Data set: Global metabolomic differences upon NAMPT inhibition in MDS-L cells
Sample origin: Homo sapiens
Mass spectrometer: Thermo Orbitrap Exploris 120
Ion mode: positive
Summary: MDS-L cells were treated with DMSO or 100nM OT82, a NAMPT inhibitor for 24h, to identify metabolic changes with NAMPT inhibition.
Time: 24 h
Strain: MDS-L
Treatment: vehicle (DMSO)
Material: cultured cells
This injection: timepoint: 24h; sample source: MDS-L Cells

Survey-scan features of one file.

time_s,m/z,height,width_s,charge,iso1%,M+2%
227,948.814,5.9e4,2,-,-,-
227,873.334,5.8e4,1,-,-,-
227,839.340,5.7e4,2,-,-,-
227,901.812,5.5e4,2,-,-,-
227,130.905,5.1e4,31,-,-,-
227,867.818,4.9e4,1,-,-,-
227,754.537,4.6e4,2,-,-,-
227,840.843,4.2e4,1,-,-,-
227,518.376,4.1e4,2,-,-,-
227,752.559,4.1e4,2,1,62,-
227,748.528,4.0e4,2,-,-,-
227,229.137,3.5e4,2,-,-,-
227,174.090,3.3e4,4,-,-,-
227,723.858,3.3e4,2,-,-,-
227,367.336,2.8e4,2,-,-,-
227,704.523,2.6e4,2,-,-,-
227,194.118,4.1e5,1,-,-,-
227,118.123,3.3e5,1,-,-,-
227,330.204,3.1e5,1,-,-,-
227,289.177,2.8e5,1,-,-,-
227,248.164,2.7e5,1,-,-,-
227,206.140,2.1e5,1,-,-,-
227,242.925,2.1e5,2,-,-,-
227,158.154,1.8e5,3,-,-,-
227,413.885,1.6e5,2,-,-,-
227,105.954,1.6e5,2,-,-,-
227,481.873,1.4e5,2,-,-,-
227,317.903,1.3e5,2,-,-,-
227,549.860,1.1e5,2,-,-,-
227,446.888,9.3e4,2,-,-,-
227,115.123,7.9e4,3,-,-,-
227,766.539,6.8e4,2,-,-,-
227,810.602,5.8e4,2,-,-,-
227,258.146,5.6e4,2,-,-,-
227,806.570,5.4e4,2,-,-,-
227,751.547,4.0e4,1,-,-,-
227,165.113,4.7e5,1,-,-,-
227,123.964,4.2e5,2,-,-,-
227,304.894,3.8e5,1,-,-,-
227,103.956,3.1e5,3,-,-,-
